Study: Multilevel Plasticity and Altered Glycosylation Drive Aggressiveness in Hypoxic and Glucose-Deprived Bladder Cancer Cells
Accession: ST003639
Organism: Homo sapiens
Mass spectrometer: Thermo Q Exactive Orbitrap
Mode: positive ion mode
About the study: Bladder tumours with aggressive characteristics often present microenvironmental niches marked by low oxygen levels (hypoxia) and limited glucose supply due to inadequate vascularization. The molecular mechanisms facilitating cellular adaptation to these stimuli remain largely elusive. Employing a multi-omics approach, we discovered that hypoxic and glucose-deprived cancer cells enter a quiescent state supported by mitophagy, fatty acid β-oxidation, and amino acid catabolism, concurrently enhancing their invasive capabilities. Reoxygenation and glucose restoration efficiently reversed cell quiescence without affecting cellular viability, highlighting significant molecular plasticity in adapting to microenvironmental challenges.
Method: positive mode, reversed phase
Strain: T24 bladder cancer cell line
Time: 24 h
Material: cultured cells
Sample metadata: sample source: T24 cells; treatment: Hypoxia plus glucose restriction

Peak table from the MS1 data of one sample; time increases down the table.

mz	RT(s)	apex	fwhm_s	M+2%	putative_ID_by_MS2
153.9933	117	6.4e5	22	-
146.1175	117	3.5e5	6	-
298.0966	118	4.5e6	5	-	C11H15N5O3S [M+H]+
188.0706	118	2.4e6	5	-
205.0970	118	2.2e6	5	-
200.0473	119	1.2e8	4	33
154.0418	119	3.5e7	4	30
136.0216	119	2.5e7	121	-
84.0814	119	4.7e6	60	-
118.0654	119	2.7e6	5	-	C8H8N+
119.0732	119	1.3e6	4	-
141.0101	119	6.2e5	4	-
283.9994	119	4.5e5	4	-
201.0447	119	3.9e5	4	-
299.9719	119	3.6e5	5	-
294.9929	119	3.5e5	4	-
110.5221	119	3.4e5	8	-
117.0576	119	2.9e5	4	-
102.0135	121	3.4e6	212	-
167.1067	123	6.3e5	26	-
225.1096	123	4.2e5	26	-
125.9864	126	5.8e6	44	-
174.1853	127	1.2e6	9	-
141.9587	130	6.8e6	41	-
155.1066	130	5.0e5	29	-
110.5221	130	3.5e5	8	-
130.1592	131	4.8e6	22	-
246.1699	131	1.5e6	8	-
114.0916	134	6.2e6	879	-	C6H12NO+
163.0389	134	4.5e6	357	-
183.1016	135	1.1e6	19	-
84.0814	137	4.4e6	32	-
114.9673	137	4.9e5	306	-
122.0966	139	4.8e6	28	-
214.0628	142	7.7e5	4	-
215.1254	142	5.0e5	10	-
211.1329	145	3.0e5	10	-
81.5213	147	2.9e6	63	-
150.0372	151	2.1e6	121	-
240.1805	151	7.8e5	8	-
170.1176	151	3.0e5	6	-
123.1171	154	8.6e5	11	-
107.0860	154	4.7e5	61	-
109.0228	155	3.9e5	28	-
164.1434	155	3.9e5	335	-
211.1329	161	5.3e5	16	-
153.0910	161	3.3e5	47	-
123.0406	165	2.3e6	57	-
109.0227	165	4.2e5	9	-
81.5213	167	3.1e6	16	-
111.9687	167	1.5e6	313	-
116.1073	169	6.5e5	18	-
109.0227	169	4.8e5	9	-
143.0490	170	9.9e5	9	-
147.0804	170	3.2e5	13	-
165.0911	172	2.1e6	9	-	C10H13O2+
267.0539	172	5.1e5	9	-
131.5413	172	4.7e5	9	-
179.9903	172	3.4e5	219	-
308.0804	172	3.1e5	9	-
122.5362	172	3.0e5	9	-
251.1852	174	7.7e5	9	-
273.1670	174	3.3e5	9	-
137.0597	177	4.0e5	335	-
113.9640	178	1.9e7	314	-
218.2114	178	1.5e6	5	-
141.9586	179	6.7e6	200	-
81.5212	179	3.1e6	8	-
198.0009	179	3.4e5	199	-
89.5073	182	4.1e6	8	-
262.2375	182	5.1e5	5	-
89.5073	186	4.2e6	9	-
142.1227	186	9.2e5	879	-	C8H16NO+
75.0812	189	5.0e5	5	-
284.0578	189	4.9e5	5	-
247.9431	191	1.1e6	213	-
216.1957	193	1.2e6	6	-	C12H26NO2+
163.1328	194	3.2e5	10	-
90.0090	194	2.9e5	11	-
79.0219	197	2.6e6	130	-
81.5213	199	3.4e6	19	-
198.1489	201	5.5e5	6	-
97.5149	201	4.7e5	306	-
136.0216	202	2.4e7	330	-
114.9644	202	5.4e5	303	-
143.0396	204	1.1e7	208	-
84.9603	204	8.5e5	410	-
207.1591	204	3.3e5	6	-
89.5074	206	4.5e6	18	-
99.0142	208	4.7e5	223	-
90.0090	210	3.2e5	20	-
109.0228	215	5.9e5	56	-
130.1227	215	4.7e5	10	-
163.0753	216	5.2e5	11	-
171.1492	217	7.2e5	18	-
158.0029	217	6.2e5	232	-
287.8886	221	6.4e5	205	-
230.8899	221	3.7e5	306	-
259.8938	222	3.0e5	207	-
219.9483	223	4.8e5	186	-
203.9760	223	3.4e5	196	-
91.0281	223	3.1e5	103	-
155.9906	226	3.9e5	282	-
317.1147	227	2.9e5	187	-
199.1302	228	3.1e5	8	-
89.0716	230	1.5e6	455	-
110.5221	230	8.2e5	96	-
90.0090	230	3.0e5	30	-
212.1644	231	1.1e6	6	-	C12H22NO2+
230.1750	231	5.3e5	6	-
81.5212	233	3.4e6	30	-
246.2426	233	1.0e6	6	-
89.5073	236	4.4e6	6	-
244.2059	237	1.3e6	9	-
97.9693	237	3.8e5	276	-
290.2687	237	3.3e5	8	-
88.5097	239	3.5e5	265	-
216.1958	239	3.4e5	8	-
109.0227	240	5.6e5	11	-
300.9202	245	3.6e5	187	-
98.5126	249	7.1e6	327	-
89.5073	250	4.4e6	14	-
110.5221	250	8.2e5	18	-
231.9709	250	5.6e5	202	-
109.0228	252	6.0e5	11	-
109.0227	256	6.6e5	18	-
151.1118	256	3.0e5	259	-
286.8917	257	3.6e5	205	-
226.1800	263	6.5e6	8	-
244.1906	263	4.7e6	8	-	C13H26NO3+
144.1383	263	7.9e5	9	-
339.1362	263	5.1e5	8	-
266.1724	263	3.1e5	6	-
133.1013	265	3.0e5	73	-
183.9887	268	5.1e5	298	-
216.1594	269	4.4e5	8	-
90.0090	269	3.1e5	18	-
199.9753	270	5.3e5	284	-
89.5073	271	4.4e6	10	-
212.0197	271	1.9e6	8	-
152.9949	271	1.2e6	282	-
73.5325	271	4.3e5	341	-
81.5212	273	3.7e6	24	-
180.9898	274	6.5e5	287	-
112.9671	275	3.5e6	256	-
169.9773	275	9.4e5	342	-
236.1619	275	3.3e5	14	-
169.1223	275	3.3e5	20	-
173.1649	276	3.9e5	10	-
214.1800	278	4.6e5	15	-
129.9588	281	2.9e5	301	-
81.5212	283	3.7e6	5	-
143.9968	283	7.7e5	433	-
154.9902	284	1.8e7	293	-
182.9852	284	1.0e7	301	-
89.5073	284	4.3e6	15	-
111.0808	284	5.0e5	335	-
271.9163	285	1.6e6	266	-
274.2738	288	8.0e6	10	2
89.5073	289	4.6e6	15	-
90.0090	289	3.2e5	39	-
230.2478	290	9.5e5	9	-
318.3000	292	2.9e6	9	-
362.3261	294	5.4e5	9	-
312.9427	295	5.5e5	267	-
138.9953	297	9.9e5	277	-
328.9149	297	4.7e5	181	-
126.9898	297	3.1e5	365	-
82.0229	298	2.9e5	308	-
81.5212	299	3.8e6	16	-
110.0204	300	1.0e7	287	-
110.5221	300	9.0e5	47	-
89.5075	302	4.5e6	5	-
145.0352	302	1.1e6	222	-
90.5264	303	4.6e6	243	-
511.4718	304	4.6e5	8	-
497.4561	304	3.6e5	5	-
110.5221	305	9.0e5	6	-
288.2894	305	5.9e5	19	-
196.0168	307	3.0e5	255	-
112.9787	308	5.6e5	345	-
125.9864	309	9.1e6	213	-
81.5212	309	4.2e6	18	-
158.1539	309	1.2e6	10	-
89.0089	309	9.4e5	359	-
192.1382	313	5.6e6	9	-	C12H18NO+
84.0814	313	4.8e6	171	-
250.1776	316	1.2e6	15	-
228.1957	317	2.1e6	14	-	C13H26NO2+
266.1515	317	4.6e5	16	-
167.0128	321	5.6e6	190	-
89.5073	321	4.3e6	19	-
109.0228	322	6.9e5	42	-
268.1150	326	6.5e6	9	-
459.2502	326	1.3e6	8	-
467.2368	326	1.3e6	8	-
267.6167	326	1.2e6	9	-
252.1401	326	9.3e5	11	-
524.2294	326	8.0e5	9	-
540.2017	326	7.5e5	9	-
